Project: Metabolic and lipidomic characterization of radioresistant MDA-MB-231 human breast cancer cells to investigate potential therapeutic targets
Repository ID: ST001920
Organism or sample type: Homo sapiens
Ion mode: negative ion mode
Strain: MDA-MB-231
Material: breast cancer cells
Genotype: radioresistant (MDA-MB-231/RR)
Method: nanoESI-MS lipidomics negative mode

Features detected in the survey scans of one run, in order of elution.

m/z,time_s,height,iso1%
1086.4,4,2.3e3,-
524.1,4,1.9e3,-
1089.7,4,1.9e3,-
782.2,4,1.7e3,-
781.6,4,1.6e3,-
653.3,4,1.3e3,-
577.2,4,3.4e3,-
631.1,4,3.4e3,-
1067.8,4,3.2e3,-
1041.5,4,3.1e3,-
626.6,4,3.0e3,-
792.5,4,2.5e3,-
1037.0,4,2.3e3,-
601.1,4,2.3e3,-
838.7,4,2.2e3,-
620.8,4,2.0e3,-
404.1,4,2.0e3,-
757.6,4,2.0e3,-
1095.7,4,1.9e3,-
782.6,4,1.8e3,-
554.2,4,1.8e3,-
777.5,4,1.6e3,-
602.3,4,1.6e3,-
861.7,5,3.3e3,64
557.7,5,3.0e3,-
508.5,5,2.9e3,-
557.5,5,2.8e3,-
605.9,5,2.7e3,-
510.3,5,2.5e3,-
1063.2,5,2.5e3,-
649.2,5,2.1e3,-
484.4,5,1.9e3,-
884.5,5,1.9e3,-
648.1,5,1.9e3,-
1053.5,5,1.9e3,93
601.5,5,1.9e3,-
1089.3,5,1.8e3,-
554.6,5,1.8e3,-
652.2,5,1.5e3,-
552.1,5,3.5e3,-
749.5,5,3.1e3,-
1086.4,5,2.2e3,-
1036.4,5,2.1e3,88
507.0,5,2.1e3,-
628.4,5,2.0e3,-
707.7,5,1.9e3,-
778.6,5,1.9e3,-
1044.9,5,1.6e3,-
534.2,5,3.5e3,-
1068.7,5,3.0e3,-
1071.4,5,2.7e3,-
847.6,5,2.5e3,-
570.5,5,2.4e3,-
629.8,5,2.1e3,-
1083.3,5,2.0e3,90
772.0,5,2.0e3,-
627.3,5,2.0e3,-
659.2,5,1.8e3,-
1044.4,5,1.7e3,-
840.5,5,1.6e3,-
613.6,5,3.8e3,-
593.1,5,3.4e3,-
589.9,5,3.2e3,-
550.8,5,2.7e3,-
829.4,5,2.1e3,-
618.9,5,2.1e3,-
1088.9,5,2.0e3,-
547.8,5,1.6e3,-
843.3,5,1.6e3,-
1028.5,5,1.6e3,-
1091.8,5,1.6e3,-
1091.1,5,1.6e3,-
552.2,5,3.7e3,-
837.0,5,2.2e3,-
1059.4,5,2.0e3,-
837.7,5,2.0e3,-
845.2,5,1.8e3,-
733.2,5,1.7e3,-
637.5,5,1.7e3,-
1074.8,5,1.5e3,-
1026.5,5,1.5e3,-
873.0,5,1.5e3,-
793.1,5,1.4e3,-
569.1,5,3.8e3,35
1066.6,5,3.3e3,-
508.6,5,2.4e3,-
636.2,5,2.3e3,-
512.2,5,2.2e3,-
830.7,5,2.1e3,-
865.4,5,2.1e3,-
804.2,5,1.8e3,-
1029.5,5,1.8e3,-
869.3,5,1.7e3,-
525.2,5,1.4e3,-
1079.4,5,1.2e3,-
642.0,5,3.2e3,-
1014.5,5,3.0e3,-
549.1,5,2.9e3,-
721.6,5,2.8e3,-
1065.0,5,2.7e3,-
